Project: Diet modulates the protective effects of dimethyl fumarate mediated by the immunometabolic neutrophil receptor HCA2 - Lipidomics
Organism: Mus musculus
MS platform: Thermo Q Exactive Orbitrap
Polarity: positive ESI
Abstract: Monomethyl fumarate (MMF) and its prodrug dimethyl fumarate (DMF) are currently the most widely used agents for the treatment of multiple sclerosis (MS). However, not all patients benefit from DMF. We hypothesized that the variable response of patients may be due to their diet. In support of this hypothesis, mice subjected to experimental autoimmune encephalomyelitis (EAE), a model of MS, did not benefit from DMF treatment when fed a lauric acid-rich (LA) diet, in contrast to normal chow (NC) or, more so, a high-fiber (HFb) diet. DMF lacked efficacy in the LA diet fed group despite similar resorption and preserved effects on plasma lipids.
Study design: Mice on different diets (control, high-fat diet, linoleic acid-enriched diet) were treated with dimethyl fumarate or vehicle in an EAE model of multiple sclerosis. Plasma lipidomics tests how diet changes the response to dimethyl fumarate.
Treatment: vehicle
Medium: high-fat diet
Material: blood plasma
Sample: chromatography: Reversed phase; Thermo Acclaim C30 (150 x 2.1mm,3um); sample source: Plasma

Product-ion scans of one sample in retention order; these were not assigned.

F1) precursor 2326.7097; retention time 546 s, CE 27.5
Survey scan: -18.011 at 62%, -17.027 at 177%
mz,intensity
184.0740,100
185.0774,9
198.0904,3
758.5787,5

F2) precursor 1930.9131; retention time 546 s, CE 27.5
mz,intensity
146.9822,49
184.0739,68
198.0891,14
507.9049,7
575.5088,20
597.4871,100
598.4902,32
621.4914,11
623.5035,16
721.4802,54
722.4794,19
780.5539,57
781.5623,21
806.5718,11

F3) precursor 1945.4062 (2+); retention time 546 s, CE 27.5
mz,intensity
502.3351,34
575.5053,100
576.5095,23
597.4879,43
598.4948,27
721.4818,22
758.5762,58
759.5769,19
780.5572,38
781.5582,25
876.5720,24
877.0681,27
1186.8152,40
1187.3198,62

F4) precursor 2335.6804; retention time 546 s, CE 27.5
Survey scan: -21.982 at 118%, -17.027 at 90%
mz,intensity
184.0741,100
198.0893,28
429.2793,16
556.2785,17
584.1393,17
597.4872,66
598.4949,36
647.5046,24
659.6830,17
721.4814,42
722.4814,22
780.5557,57
781.5573,28
908.6514,22

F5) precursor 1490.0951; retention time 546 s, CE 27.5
mz,intensity
184.0740,100
502.9684,3
507.9508,3
508.0372,5
1046.7499,3
1463.4869,3

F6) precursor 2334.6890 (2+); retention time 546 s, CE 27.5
mz,intensity
429.1425,13
511.2253,14
566.2392,17
597.4893,59
647.5033,25
721.4818,59
722.4845,23
780.5524,100
781.5601,26
784.3732,17
1601.6123,25
1738.1375,20
2870.7983,22

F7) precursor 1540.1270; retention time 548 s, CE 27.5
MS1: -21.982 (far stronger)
mz,intensity
125.0004,3
146.9821,5
184.0740,100
597.4868,4
598.4907,3

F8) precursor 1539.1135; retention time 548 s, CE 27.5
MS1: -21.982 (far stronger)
mz,intensity
146.9822,97
184.0739,26
198.0897,13
465.2397,5
575.5056,25
576.5089,13
597.4875,100
598.4904,53
721.4808,50
722.4838,27
780.5539,44
781.5565,26

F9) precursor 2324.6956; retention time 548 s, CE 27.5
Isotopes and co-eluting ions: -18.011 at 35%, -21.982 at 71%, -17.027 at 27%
mz,intensity
184.0741,100
198.0897,13
575.5028,16
597.4877,50
598.4894,32
623.5042,19
624.5090,9
721.4797,27
722.4841,18
747.4943,9
780.5544,37
781.5561,22
782.5583,9
806.5752,11

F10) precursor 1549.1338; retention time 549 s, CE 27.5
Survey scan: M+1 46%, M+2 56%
mz,intensity
184.0740,100
185.0779,7

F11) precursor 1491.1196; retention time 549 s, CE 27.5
mz,intensity
113.9942,4
134.1675,5
184.0740,100
185.0774,8
265.8980,4
290.3095,4
299.8476,4
333.9644,5
879.6330,5
1035.9589,5
1049.6311,4

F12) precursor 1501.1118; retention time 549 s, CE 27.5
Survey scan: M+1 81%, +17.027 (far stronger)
mz,intensity
125.0009,6
132.4168,5
184.0740,100
185.0777,12
308.8985,5
451.8456,4

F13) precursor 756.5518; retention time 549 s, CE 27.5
mz,intensity
86.0968,5
91.9494,8
184.0740,100

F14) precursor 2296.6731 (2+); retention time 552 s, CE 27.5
mz,intensity
575.5060,11
597.4871,59
598.4914,10
721.4809,52
722.4825,12
772.5917,3
780.5543,100
781.5565,19
1538.1086,9
1539.1051,5

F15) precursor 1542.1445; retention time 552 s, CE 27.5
mz,intensity
125.0002,3
184.0740,100

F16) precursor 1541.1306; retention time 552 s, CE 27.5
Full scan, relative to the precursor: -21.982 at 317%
mz,intensity
125.0002,3
184.0740,100
185.0774,4

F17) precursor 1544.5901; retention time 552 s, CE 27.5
mz,intensity
125.0002,3
184.0740,100
185.0774,12

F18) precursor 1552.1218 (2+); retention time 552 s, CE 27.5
mz,intensity
575.5058,23
576.5076,9
597.4872,100
598.4911,38
623.5022,32
624.5057,14
721.4805,77
722.4846,29
747.4945,23
748.5010,11
780.5544,99
781.5571,46
806.5670,29
807.5734,14

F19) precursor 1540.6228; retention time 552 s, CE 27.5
mz,intensity
125.0002,4
146.9823,6
184.0740,100
198.0896,3
597.4873,4
598.4907,4

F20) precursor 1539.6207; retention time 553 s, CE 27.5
mz,intensity
146.9822,62
184.0739,100
198.0898,8
465.2418,4
502.3289,4
575.5049,15
576.5078,10
597.4871,59
598.4906,45
721.4803,29
722.4835,22
780.5546,24
781.5571,23
782.5606,5

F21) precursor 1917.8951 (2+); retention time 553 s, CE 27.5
mz,intensity
575.5060,15
576.5081,3
597.4873,77
598.4910,20
721.4805,65
722.4838,15
772.5881,4
780.5540,100
781.5586,34
782.5652,4
1538.1213,9
1539.1150,4

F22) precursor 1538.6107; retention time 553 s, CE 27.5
mz,intensity
146.9823,73
184.0738,6
198.0896,8
465.2394,3
575.5054,28
597.4873,100
598.4911,10
721.4804,55
722.4864,6
780.5540,48
781.5535,5

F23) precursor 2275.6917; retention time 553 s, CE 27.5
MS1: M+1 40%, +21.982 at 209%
mz,intensity
184.0740,100
185.0771,6
758.5698,8
759.5771,6

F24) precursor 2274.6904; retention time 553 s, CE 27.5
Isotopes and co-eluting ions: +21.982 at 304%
mz,intensity
184.0740,100
758.5749,11

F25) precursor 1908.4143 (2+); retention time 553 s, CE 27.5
mz,intensity
502.3374,12
597.4864,18
721.4849,14
722.4841,10
758.5727,100
759.5732,29
772.5857,9
780.5573,27
781.5581,18
784.5919,19
1516.1661,15
2575.0872,10
2645.1475,10
3412.3010,11

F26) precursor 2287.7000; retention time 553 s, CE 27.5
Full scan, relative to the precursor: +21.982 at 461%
mz,intensity
184.0741,100
198.0904,4
597.4908,4
721.4886,3
758.5728,9
1093.8062,4

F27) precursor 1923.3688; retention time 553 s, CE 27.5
mz,intensity
184.0740,100
185.0775,6
758.5760,5

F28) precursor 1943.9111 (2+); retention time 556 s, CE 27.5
mz,intensity
575.5058,16
597.4872,79
598.4914,19
601.5202,11
623.5031,53
624.5050,16
721.4811,67
722.4847,20
747.4963,40
748.4996,11
780.5540,100
781.5575,33
806.5696,62
807.5733,23

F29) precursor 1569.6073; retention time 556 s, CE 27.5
mz,intensity
125.0002,3
184.0740,100
185.0774,6

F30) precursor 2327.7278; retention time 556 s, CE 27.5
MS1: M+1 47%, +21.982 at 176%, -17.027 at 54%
mz,intensity
184.0739,100
185.0774,5
597.4909,3
623.5059,3
758.5726,3
784.5885,4
785.5893,3

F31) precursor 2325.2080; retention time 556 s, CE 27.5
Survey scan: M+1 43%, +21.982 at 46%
mz,intensity
184.0739,100
198.0901,15
597.4882,54
598.4907,31
623.5035,36
624.5081,21
721.4817,33
722.4857,20
747.4958,20
748.5027,11
780.5529,34
781.5568,27
806.5694,19
807.5765,14

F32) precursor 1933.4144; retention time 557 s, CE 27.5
mz,intensity
146.9822,14
184.0740,100
185.0766,5
198.0891,5
575.5036,6
597.4879,17
598.4918,10
623.5049,11
721.4813,10
722.4827,6
747.4998,5
780.5535,12
781.5534,8
806.5614,6

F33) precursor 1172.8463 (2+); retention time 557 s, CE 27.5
mz,intensity
575.5065,25
597.4869,100
598.4905,28
601.5201,11
623.5021,56
624.5046,14
721.4807,61
722.4852,22
747.4946,28
748.5027,11
780.5550,69
781.5611,17
806.5661,25
807.5739,10

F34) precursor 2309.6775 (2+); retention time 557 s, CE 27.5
mz,intensity
575.5081,18
597.4890,59
598.4893,15
623.5074,14
721.4791,49
722.4845,16
747.4912,13
758.5708,9
780.5550,100
781.5561,31
784.5830,9
806.5750,27
909.0677,8
2568.7742,9

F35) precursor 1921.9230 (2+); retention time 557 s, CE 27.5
mz,intensity
597.4882,23
721.4809,18
722.4849,8
758.5723,100
759.5771,44
780.5549,36
781.5596,24
784.5906,70
785.5933,24
1517.1276,10
1542.1372,12
1543.1486,13
2087.4673,9
3324.4121,9

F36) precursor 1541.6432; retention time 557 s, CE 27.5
mz,intensity
184.0739,100

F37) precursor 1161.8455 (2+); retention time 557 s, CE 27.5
mz,intensity
180.5924,9
184.0739,100
206.3267,11
227.6410,11
260.7430,11
261.6801,12
380.5128,14
597.4879,32
631.2156,17
1102.5519,18
1628.4003,21

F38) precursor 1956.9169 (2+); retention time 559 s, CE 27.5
mz,intensity
575.5059,10
597.4870,54
598.4918,13
601.5200,16
623.5026,79
624.5062,22
721.4802,43
722.4855,14
747.4957,64
748.4975,18
780.5543,72
781.5563,24
806.5701,100
807.5738,30

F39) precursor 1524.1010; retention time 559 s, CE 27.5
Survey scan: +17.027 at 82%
mz,intensity
125.0003,4
184.0739,100
185.0774,5

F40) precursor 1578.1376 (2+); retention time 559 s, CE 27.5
mz,intensity
597.4874,36
598.4932,14
601.5209,21
602.5244,8
623.5026,100
624.5061,43
721.4798,25
722.4883,11
747.4954,74
748.4991,32
780.5538,32
781.5549,16
806.5695,89
807.5726,43

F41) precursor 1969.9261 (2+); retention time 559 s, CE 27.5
mz,intensity
575.5042,5
597.4877,24
598.4902,9
601.5213,17
623.5029,77
624.5059,25
721.4802,24
722.4819,9
747.4957,63
748.4991,20
780.5551,35
781.5567,13
806.5699,100
807.5725,36

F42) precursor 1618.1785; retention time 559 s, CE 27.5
mz,intensity
184.0739,100
185.0770,4

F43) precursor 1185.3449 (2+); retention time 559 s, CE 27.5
mz,intensity
575.5062,10
597.4870,49
598.4913,13
601.5217,27
623.5031,100
624.5073,26
721.4806,32
722.4835,11
747.4968,54
748.4995,18
780.5538,39
781.5589,9
806.5711,70
807.5699,15

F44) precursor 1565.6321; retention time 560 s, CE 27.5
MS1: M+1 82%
mz,intensity
146.9822,92
184.0739,100
597.4869,61
598.4902,42
623.5033,66
624.5062,45
721.4806,27
722.4836,22
747.4963,27
748.4993,21
780.5546,25
781.5551,22
806.5698,24
807.5748,18

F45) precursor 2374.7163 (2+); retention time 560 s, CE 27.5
mz,intensity
597.4868,12
598.4915,6
601.5217,12
623.5032,65
624.5050,21
647.5078,8
721.4786,11
747.4967,52
748.5017,14
780.5511,17
781.5610,10
806.5697,100
807.5726,36
808.5826,9

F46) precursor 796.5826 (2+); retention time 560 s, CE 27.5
mz,intensity
184.0740,100

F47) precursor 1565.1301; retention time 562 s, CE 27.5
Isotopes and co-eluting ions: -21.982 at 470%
mz,intensity
146.9822,100
184.0739,32
575.5063,22
597.4872,77
598.4913,36
601.5190,20
623.5027,82
624.5059,44
721.4806,36
722.4841,22
747.4955,37
780.5552,40
806.5699,32
807.5696,20

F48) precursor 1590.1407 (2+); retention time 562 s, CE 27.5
mz,intensity
597.4885,4
601.5212,18
621.4929,3
623.5029,100
624.5093,7
647.5066,4
721.4844,3
747.4964,71
748.4951,8
780.5498,4
781.5596,3
806.5694,100
807.5726,9

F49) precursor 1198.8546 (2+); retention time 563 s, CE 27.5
mz,intensity
198.0904,4
465.2419,5
597.4905,5
601.5206,26
602.5275,7
623.5031,100
624.5067,31
625.5114,4
647.5032,6
747.4951,59
748.5005,19
806.5695,65
807.5741,25
808.5799,3

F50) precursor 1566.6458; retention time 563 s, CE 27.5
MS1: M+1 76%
mz,intensity
146.9822,12
184.0740,100
198.0896,3
597.4869,6
598.4902,5
623.5018,8
624.5049,6
722.4825,3
747.4935,3

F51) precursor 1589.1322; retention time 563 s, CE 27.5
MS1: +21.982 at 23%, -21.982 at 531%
mz,intensity
146.9824,91
184.0743,34
597.4904,35
598.4934,17
601.5238,18
621.4874,36
622.4901,23
623.5028,100
624.5008,37
647.5060,40
721.4819,23
747.4967,44
748.4944,19
806.5737,47

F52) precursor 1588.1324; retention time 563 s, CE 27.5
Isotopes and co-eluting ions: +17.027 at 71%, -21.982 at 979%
mz,intensity
146.9822,100
184.0736,51
575.5072,16
597.4891,47
601.5205,23
621.4868,65
623.5021,93
647.5054,30
721.4869,34
745.4821,32
747.5006,52
780.5581,26
804.5533,18
806.5721,38

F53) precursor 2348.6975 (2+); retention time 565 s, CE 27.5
mz,intensity
597.4880,39
598.4891,16
623.5018,63
624.4999,19
721.4838,51
747.4974,57
748.5016,32
776.6085,16
780.5528,75
781.5594,28
806.5684,100
807.5784,36
808.5802,17
1057.5068,12

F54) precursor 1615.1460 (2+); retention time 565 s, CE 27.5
mz,intensity
623.5016,100
624.5075,55
647.5030,100
648.5092,55
747.5037,52
748.5008,26
771.4947,64
772.5030,36
780.5577,29
781.5689,24
806.5738,83
807.5751,54
830.5719,49
831.5719,44

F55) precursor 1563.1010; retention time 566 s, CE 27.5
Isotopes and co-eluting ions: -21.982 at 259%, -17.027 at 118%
mz,intensity
146.9823,19
184.0740,100
185.0775,6
198.0895,3
592.5347,3
597.4891,9
598.4953,4
621.4900,5
623.5034,5
624.5087,3
716.5311,3
721.4847,4
747.4946,4
806.5629,3

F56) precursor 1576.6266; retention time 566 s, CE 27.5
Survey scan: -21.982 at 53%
mz,intensity
146.9822,35
184.0740,100
198.0897,6
575.5059,7
592.5317,8
597.4861,18
623.5059,16
624.5070,8
635.5021,7
647.5056,9
721.4828,8
747.5024,6
780.5571,10
806.5759,9

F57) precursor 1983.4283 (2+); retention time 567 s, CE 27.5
mz,intensity
597.4912,43
598.4903,24
623.5033,99
624.5057,41
647.4988,25
721.4843,40
747.4989,62
748.5044,29
775.5972,46
780.5552,67
806.5705,100
807.5750,54
808.5721,26
830.5660,27

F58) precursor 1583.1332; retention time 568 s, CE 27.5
mz,intensity
146.9822,65
184.0739,57
185.0769,7
198.0896,11
506.5623,4
570.5486,23
592.5312,65
625.5199,11
634.8044,6
647.5039,100
716.5236,38
771.4937,46
775.5964,33
830.5735,24

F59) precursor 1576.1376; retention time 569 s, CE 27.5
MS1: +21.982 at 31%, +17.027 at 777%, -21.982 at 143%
mz,intensity
124.9999,4
146.9825,13
184.0740,100
185.0771,8
198.0903,4
592.5366,5
597.4828,5
623.5020,6
625.5140,4
635.5065,4
647.5061,9
716.5311,4
747.4854,3
775.6048,5

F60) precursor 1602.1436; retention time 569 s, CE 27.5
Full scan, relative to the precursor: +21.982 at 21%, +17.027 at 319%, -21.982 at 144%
mz,intensity
146.9820,34
184.0739,100
198.0897,6
509.3993,6
592.5312,14
597.4901,12
623.5022,19
647.5066,21
648.5093,8
649.5190,6
677.7533,6
747.4977,9
877.9257,7
1260.1476,8

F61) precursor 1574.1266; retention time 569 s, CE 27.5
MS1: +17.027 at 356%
mz,intensity
124.9999,3
146.9823,17
184.0740,100
570.5534,5
592.5325,9
597.4874,5
623.5050,7
647.5056,6
648.5031,4
716.5236,3
771.4990,6
775.6011,6

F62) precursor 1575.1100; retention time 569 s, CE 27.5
mz,intensity
124.9999,3
146.9823,14
184.0740,100
185.0771,6
198.0894,4
592.5327,6
597.4901,5
623.5073,5
647.5046,7
648.5144,5
721.4871,3
775.5948,4

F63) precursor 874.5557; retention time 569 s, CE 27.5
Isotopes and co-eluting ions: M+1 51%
mz,intensity
86.0971,17
91.9482,26
91.9541,40
102.9247,14
146.9821,90
385.4131,15
623.5021,100
747.4973,30
752.2426,17
806.5688,21

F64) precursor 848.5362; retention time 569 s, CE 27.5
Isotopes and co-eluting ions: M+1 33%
mz,intensity
86.0967,47
91.9480,55
91.9544,79
93.0164,19
146.9821,67
162.1126,16
162.9556,36
184.0739,100
240.2020,16
375.2662,18
541.0565,19
597.4894,86
721.4765,40
780.5259,20

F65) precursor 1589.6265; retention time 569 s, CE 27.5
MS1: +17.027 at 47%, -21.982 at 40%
mz,intensity
146.9822,38
184.0739,100
198.0894,9
592.5338,10
597.4880,16
598.4932,13
647.5004,33
648.5069,28
721.4813,12
722.4841,8
771.5029,12
772.4993,14
775.5948,7
831.5784,9

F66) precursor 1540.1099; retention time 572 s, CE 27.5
mz,intensity
125.0006,3
184.0741,100
185.0777,14
186.0790,5

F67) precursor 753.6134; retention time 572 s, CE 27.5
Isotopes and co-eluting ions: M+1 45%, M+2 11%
mz,intensity
86.0967,4
184.0741,100

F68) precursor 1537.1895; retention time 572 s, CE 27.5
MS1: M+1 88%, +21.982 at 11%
mz,intensity
184.0741,100

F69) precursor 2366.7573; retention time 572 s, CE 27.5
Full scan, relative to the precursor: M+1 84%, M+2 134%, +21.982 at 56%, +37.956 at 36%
mz,intensity
184.0737,100
184.8928,16
198.0898,20
201.7315,17
248.6445,17
276.8227,17
395.7858,18
473.1930,20
647.5044,32
648.5091,27
702.6378,23
775.6005,44
1283.1464,30
2187.8679,25

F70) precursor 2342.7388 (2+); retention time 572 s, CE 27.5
mz,intensity
592.5280,78
753.4585,68
753.6105,92
775.5936,79
831.5746,71
1401.0294,85
1471.6274,100
1548.1597,88
3709.9500,91

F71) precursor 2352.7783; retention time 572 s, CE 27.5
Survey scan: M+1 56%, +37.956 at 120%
mz,intensity
184.0739,100
189.5897,14
647.5052,31
1174.7380,27
1222.0712,27

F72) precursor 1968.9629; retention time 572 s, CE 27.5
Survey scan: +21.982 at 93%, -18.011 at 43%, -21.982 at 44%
mz,intensity
184.0740,100
194.1094,7
652.5566,9

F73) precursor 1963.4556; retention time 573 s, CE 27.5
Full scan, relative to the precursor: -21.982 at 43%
mz,intensity
146.9813,14
176.8592,12
184.0740,100
203.5096,15
213.0628,13
264.9330,14
296.9727,15
345.5841,15
742.7623,22
864.5729,19
885.8436,20
1753.8806,20

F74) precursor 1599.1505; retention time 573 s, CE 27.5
mz,intensity
121.2273,6
153.6072,7
182.2586,9
184.0743,100
269.3015,10
342.4141,11
633.8359,13
647.5043,24
907.0257,11
1253.0189,15
1540.4381,16

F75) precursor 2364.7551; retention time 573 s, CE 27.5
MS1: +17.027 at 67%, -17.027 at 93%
mz,intensity
173.4143,18
184.0746,100
184.9089,19
303.7433,26
559.5985,36
634.4439,33
739.6285,34
1185.2325,34
1712.4766,35
2205.3877,37

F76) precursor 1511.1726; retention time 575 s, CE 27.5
mz,intensity
125.0003,3
184.0740,100

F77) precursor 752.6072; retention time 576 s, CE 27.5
mz,intensity
86.0967,4
184.0741,100

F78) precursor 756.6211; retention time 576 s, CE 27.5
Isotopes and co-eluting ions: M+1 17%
mz,intensity
86.0967,4
184.0741,100
185.0776,35
186.0785,27
187.0816,4

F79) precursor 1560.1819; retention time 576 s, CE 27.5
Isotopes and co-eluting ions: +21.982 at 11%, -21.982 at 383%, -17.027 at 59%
mz,intensity
184.0741,100
808.5883,3

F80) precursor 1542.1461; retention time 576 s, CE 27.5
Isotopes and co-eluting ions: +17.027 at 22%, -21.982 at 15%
mz,intensity
125.0003,3
184.0741,100
185.0775,6

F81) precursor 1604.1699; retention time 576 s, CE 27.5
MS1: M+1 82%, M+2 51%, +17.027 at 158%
mz,intensity
184.0740,100
185.0775,4
575.5040,17
576.5107,12

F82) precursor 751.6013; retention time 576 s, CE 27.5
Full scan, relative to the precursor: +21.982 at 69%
mz,intensity
86.0967,3
91.9504,5
184.0741,100

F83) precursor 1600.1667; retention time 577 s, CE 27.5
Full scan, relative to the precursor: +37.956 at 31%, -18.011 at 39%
mz,intensity
184.0741,100

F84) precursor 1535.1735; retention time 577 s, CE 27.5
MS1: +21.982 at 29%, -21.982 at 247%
mz,intensity
184.0740,100

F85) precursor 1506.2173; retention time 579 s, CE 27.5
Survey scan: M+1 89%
mz,intensity
184.0740,100
753.6157,5

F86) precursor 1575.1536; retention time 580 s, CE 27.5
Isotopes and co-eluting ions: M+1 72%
mz,intensity
125.0003,3
184.0740,100
185.0775,5

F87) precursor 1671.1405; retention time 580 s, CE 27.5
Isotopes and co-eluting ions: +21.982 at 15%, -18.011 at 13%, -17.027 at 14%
mz,intensity
125.0005,3
184.0740,100
185.0773,4

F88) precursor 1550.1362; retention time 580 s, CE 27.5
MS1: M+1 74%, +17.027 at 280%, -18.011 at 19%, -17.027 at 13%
mz,intensity
125.0004,3
184.0741,100

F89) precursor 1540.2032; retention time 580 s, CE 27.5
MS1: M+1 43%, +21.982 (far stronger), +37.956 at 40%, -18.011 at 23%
mz,intensity
125.0004,3
184.0740,100
185.0777,14
186.0786,5

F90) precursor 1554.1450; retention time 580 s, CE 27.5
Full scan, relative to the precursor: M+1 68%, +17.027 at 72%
mz,intensity
124.9999,3
184.0740,100
185.0770,3

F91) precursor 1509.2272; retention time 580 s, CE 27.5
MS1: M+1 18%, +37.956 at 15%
mz,intensity
125.0006,3
184.0739,100
185.0778,12
186.0785,5
